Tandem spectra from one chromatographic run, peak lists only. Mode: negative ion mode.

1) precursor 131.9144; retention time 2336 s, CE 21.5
69.9706 6
99.9244 11
100.9322 5
115.9193 100
116.9273 1

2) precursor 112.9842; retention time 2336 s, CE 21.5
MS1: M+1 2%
68.9942 100
112.9842 11

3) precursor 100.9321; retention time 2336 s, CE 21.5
99.9243 28
100.9014 1
100.9246 27
100.9321 100
100.9665 1

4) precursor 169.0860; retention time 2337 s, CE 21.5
71.0486 13
125.0960 100
136.0314 6
136.8996 7
169.0863 37

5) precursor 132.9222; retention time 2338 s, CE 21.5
100.9321 7
115.9193 100
116.9195 4
132.9221 22

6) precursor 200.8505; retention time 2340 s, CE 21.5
99.9242 100

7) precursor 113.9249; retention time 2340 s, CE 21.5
68.9942 24
69.9976 22
97.9300 10
113.9249 100

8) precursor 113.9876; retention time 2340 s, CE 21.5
68.9942 100
69.9975 96
97.9297 65
113.9876 22

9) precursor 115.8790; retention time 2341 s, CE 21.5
71.0263 11
99.9243 100
115.8800 6

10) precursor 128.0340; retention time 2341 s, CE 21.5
64.0689 21
71.0386 39
71.0441 71
71.0475 50
99.9243 26
128.0339 100

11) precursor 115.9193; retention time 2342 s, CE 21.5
99.9243 11
115.9193 100

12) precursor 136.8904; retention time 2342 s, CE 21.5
65.0932 2
70.0413 5
70.0454 18
89.0682 2
93.0332 4
93.0444 5
136.8905 100

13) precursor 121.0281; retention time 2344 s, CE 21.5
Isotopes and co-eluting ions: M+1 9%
51.9473 4
70.6988 18
70.7030 13
90.2315 5
90.5807 4
100.3810 4
121.0282 100

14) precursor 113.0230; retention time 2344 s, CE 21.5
68.9942 100

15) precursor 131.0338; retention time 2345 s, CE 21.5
56.0822 4
70.8969 15
71.9566 4
85.0646 5
87.0435 17
98.9374 9
99.9243 38
113.9249 100

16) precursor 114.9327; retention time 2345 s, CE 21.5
68.9941 6
97.9300 9
99.9243 68
114.9327 100

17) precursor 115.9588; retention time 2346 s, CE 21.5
71.0130 13
99.9243 100
115.9589 7

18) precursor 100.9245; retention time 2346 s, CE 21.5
99.9243 35
100.8976 1
100.9245 36
100.9321 100
100.9632 1

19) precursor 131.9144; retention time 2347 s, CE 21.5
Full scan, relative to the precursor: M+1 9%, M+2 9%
99.9242 12
100.9320 6
115.9193 100

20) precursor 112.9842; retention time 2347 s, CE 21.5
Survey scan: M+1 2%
68.9942 100
71.0359 1
112.9842 10

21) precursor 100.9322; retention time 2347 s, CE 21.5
99.9243 34
100.9018 1
100.9246 36
100.9321 100
100.9666 1

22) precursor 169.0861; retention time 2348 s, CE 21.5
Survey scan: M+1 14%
68.0342 7
71.0489 9
85.8919 6
125.0959 100
143.9532 8
148.0662 6
169.0868 31

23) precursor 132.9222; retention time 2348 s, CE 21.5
100.9321 8
115.9193 100
116.9196 5
132.9222 20

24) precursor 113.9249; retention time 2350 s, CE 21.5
68.9942 13
69.9976 12
97.9298 13
106.1394 1
113.9248 100

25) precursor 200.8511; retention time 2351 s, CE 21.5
99.9243 100

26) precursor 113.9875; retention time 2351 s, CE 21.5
53.0500 7
57.0873 8
68.9943 100
69.9976 78
97.9299 83
113.9875 17

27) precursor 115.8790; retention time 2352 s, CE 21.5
70.5144 10
99.9243 100
115.8795 6

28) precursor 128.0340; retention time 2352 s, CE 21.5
70.6655 64
98.3122 10
98.3190 10
104.9079 11
128.0342 100

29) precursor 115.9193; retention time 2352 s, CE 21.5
69.7585 2
99.9243 11
115.9193 100

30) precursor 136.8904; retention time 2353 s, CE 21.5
70.0442 20
93.0330 8
93.0443 4
104.0971 2
136.8905 100

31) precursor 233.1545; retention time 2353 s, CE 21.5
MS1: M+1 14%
51.0195 3
71.0389 3
71.0441 12
71.0480 8
74.0783 3
188.9413 7
230.9918 3
233.1545 100

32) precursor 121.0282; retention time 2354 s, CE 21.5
53.0323 6
69.0095 6
71.0420 12
71.0456 15
121.0282 100

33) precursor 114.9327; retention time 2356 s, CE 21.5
68.9942 5
82.8911 2
97.9299 10
99.9243 72
114.9327 100

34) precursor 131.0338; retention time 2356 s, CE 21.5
71.0390 9
71.0438 17
71.0473 9
79.8845 5
85.0647 6
87.0436 24
98.9376 6
99.9243 38
104.0337 5
113.9248 100
131.0337 15

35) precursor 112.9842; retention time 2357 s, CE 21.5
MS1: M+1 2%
68.9942 100
112.9842 9

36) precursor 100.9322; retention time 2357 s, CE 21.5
99.9243 34
100.8982 1
100.9245 35
100.9321 100
100.9627 1

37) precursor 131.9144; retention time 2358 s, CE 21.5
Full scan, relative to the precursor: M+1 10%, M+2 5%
99.9242 10
100.9320 5
115.9193 100

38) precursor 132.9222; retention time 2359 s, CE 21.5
100.9322 7
115.9193 100
116.9194 4
132.9221 23

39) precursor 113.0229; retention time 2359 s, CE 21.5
68.9942 100

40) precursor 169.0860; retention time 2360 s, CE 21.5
71.0418 16
71.0457 22
71.0489 15
125.0958 100
141.0910 9
169.0861 43

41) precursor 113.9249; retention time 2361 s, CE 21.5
52.0746 1
53.0603 1
68.9942 25
69.9976 23
97.9297 10
113.9248 100

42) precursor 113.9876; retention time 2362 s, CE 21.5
68.9942 96
69.9976 100
80.0188 7
81.9398 7
97.9298 76
113.9873 19

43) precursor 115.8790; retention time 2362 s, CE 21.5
71.0436 8
99.9243 100
115.8768 6

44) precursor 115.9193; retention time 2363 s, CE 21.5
70.7175 1
99.9243 11
115.9193 100

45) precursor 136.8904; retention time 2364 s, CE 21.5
70.0418 9
70.0461 12
93.0330 7
93.0445 5
136.8905 100

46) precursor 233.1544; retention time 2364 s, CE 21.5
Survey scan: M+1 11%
151.8154 2
188.9422 3
191.9247 2
233.1543 100

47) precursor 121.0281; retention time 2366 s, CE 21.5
98.9869 8
108.0905 7
121.0283 100

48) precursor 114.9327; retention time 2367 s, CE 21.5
68.9941 4
97.9298 7
99.9243 67
114.9327 100

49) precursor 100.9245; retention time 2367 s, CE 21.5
71.0317 2
71.0361 4
100.9246 100

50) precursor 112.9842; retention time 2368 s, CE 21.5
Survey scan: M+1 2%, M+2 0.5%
68.9942 100
112.9842 9

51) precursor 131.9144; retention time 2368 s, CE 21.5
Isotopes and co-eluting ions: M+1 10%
71.0358 2
71.0425 3
71.0463 3
99.9242 13
100.9321 7
115.9193 100
116.9272 1

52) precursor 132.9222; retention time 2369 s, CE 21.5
100.9321 7
115.9193 100
116.9195 5
132.9221 20

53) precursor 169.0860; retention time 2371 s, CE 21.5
71.0486 9
83.0483 8
125.0959 100
169.0858 43

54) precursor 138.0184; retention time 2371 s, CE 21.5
71.0415 20
71.0454 24
108.0202 8
138.0184 100

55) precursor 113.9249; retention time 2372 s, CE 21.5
51.8992 1
68.9943 17
69.9976 15
71.9811 1
97.9298 11
113.9248 100

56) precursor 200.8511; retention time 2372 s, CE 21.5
71.0435 11
99.9242 100
156.8934 10

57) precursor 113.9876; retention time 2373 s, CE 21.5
68.9942 100
69.9976 93
97.9300 60
113.9874 18

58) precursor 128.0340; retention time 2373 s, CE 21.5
71.0413 76
71.0452 51
94.5387 22
94.5782 19
128.0337 100

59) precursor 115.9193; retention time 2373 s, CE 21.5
70.4245 3
99.9243 11
115.9193 100

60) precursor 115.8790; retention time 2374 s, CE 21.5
71.0436 8
99.9243 100
115.8779 6

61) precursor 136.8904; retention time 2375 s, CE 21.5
56.0292 2
71.0380 2
71.0431 10
71.0467 5
93.0330 6
93.0444 3
93.9265 2
104.9637 2
105.9583 2
136.8905 100

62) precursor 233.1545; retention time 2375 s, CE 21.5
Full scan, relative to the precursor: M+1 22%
71.0424 9
71.0462 5
73.9451 3
80.9392 2
188.9423 5
233.1544 100

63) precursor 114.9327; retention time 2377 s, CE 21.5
62.9365 2
65.9711 2
68.9942 8
75.9528 2
97.9299 11
99.9243 72
114.9327 100

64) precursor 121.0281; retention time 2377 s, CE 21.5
71.0348 6
71.0428 20
71.0465 13
94.0595 5
121.0281 100

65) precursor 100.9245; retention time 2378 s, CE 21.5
99.9243 38
100.8962 1
100.9025 1
100.9245 45
100.9321 100

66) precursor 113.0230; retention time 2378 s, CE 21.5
68.9942 100

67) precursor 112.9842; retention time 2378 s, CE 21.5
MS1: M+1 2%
68.9942 100
112.9842 11

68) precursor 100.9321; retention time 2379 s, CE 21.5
83.9296 1
100.9321 100

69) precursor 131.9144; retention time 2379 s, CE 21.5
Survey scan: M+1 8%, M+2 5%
51.9761 1
99.9242 14
100.9322 5
107.0485 1
115.9193 100

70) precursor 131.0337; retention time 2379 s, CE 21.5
85.0642 8
87.0434 25
90.0961 8
99.9244 63
108.0931 8
113.9249 100
114.9863 6
131.0338 16

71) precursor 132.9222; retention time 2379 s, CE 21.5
100.9321 7
115.9193 100
116.9194 4
132.9221 20

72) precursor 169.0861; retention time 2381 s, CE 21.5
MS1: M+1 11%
71.0485 7
93.0371 7
123.0801 7
125.0600 8
125.0958 100
154.9754 6
169.0861 39

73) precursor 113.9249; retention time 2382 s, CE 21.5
68.0383 1
68.9942 14
69.9975 12
97.9299 11
113.9249 100

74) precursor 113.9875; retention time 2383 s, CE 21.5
57.8919 8
68.9942 100
69.9975 79
95.0456 8
97.9297 88
113.9877 13

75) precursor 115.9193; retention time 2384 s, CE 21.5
70.4233 2
99.9243 10
115.9193 100

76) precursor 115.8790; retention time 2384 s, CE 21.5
71.0431 9
99.9243 100
115.8787 7

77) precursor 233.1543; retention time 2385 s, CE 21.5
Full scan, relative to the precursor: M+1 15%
69.9959 2
188.9413 4
233.1543 100

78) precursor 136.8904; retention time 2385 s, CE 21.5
71.0407 5
71.0445 10
93.0331 9
93.0441 4
136.8905 100

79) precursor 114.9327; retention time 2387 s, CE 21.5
68.9941 6
82.0378 2
97.9299 9
99.9243 77
114.9327 100

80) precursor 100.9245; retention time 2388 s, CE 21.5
99.9243 43
100.8968 1
100.9245 48
100.9321 100

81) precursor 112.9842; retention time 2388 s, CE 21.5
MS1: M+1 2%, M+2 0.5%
68.9942 100
70.8655 1
112.9842 11

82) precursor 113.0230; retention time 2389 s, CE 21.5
68.9942 100

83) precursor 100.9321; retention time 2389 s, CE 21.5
83.9293 1
100.9321 100

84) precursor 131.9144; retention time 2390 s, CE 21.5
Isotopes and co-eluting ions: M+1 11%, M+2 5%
71.0407 3
71.0449 3
99.9243 14
100.9321 5
115.9193 100

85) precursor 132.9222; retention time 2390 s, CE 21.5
100.9322 7
115.9193 100
116.9196 5
132.9222 19

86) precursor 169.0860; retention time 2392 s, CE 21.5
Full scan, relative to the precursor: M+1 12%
71.0485 9
125.0959 100
134.8929 8
169.0859 35

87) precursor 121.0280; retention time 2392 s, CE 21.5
69.0693 4
71.0351 6
71.0384 6
71.0433 17
71.0468 8
94.0285 9
121.0282 100

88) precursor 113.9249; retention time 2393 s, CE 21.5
68.9942 16
69.9976 15
97.9298 12
113.9248 100

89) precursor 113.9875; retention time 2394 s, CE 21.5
68.9942 67
69.9976 100
97.9299 65
102.0860 7
113.9876 22

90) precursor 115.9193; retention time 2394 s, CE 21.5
99.9243 11
115.9193 100

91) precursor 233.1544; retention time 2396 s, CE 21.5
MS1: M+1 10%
54.9284 3
71.0428 9
71.0464 5
83.0486 2
122.9246 2
171.8147 2
188.8704 2
233.1543 100

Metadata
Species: Solanum lycopersicum
Mass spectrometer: Thermo Q Exactive Plus Orbitrap
Study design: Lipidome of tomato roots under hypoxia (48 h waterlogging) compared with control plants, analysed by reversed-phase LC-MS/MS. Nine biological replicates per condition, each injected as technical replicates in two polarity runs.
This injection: treatment: control (no waterlogging); strain: Moneymaker; method: C30 reversed phase, negative mode; material: roots; extract: isopropanol/chloroform/methanol lipid extraction
Title: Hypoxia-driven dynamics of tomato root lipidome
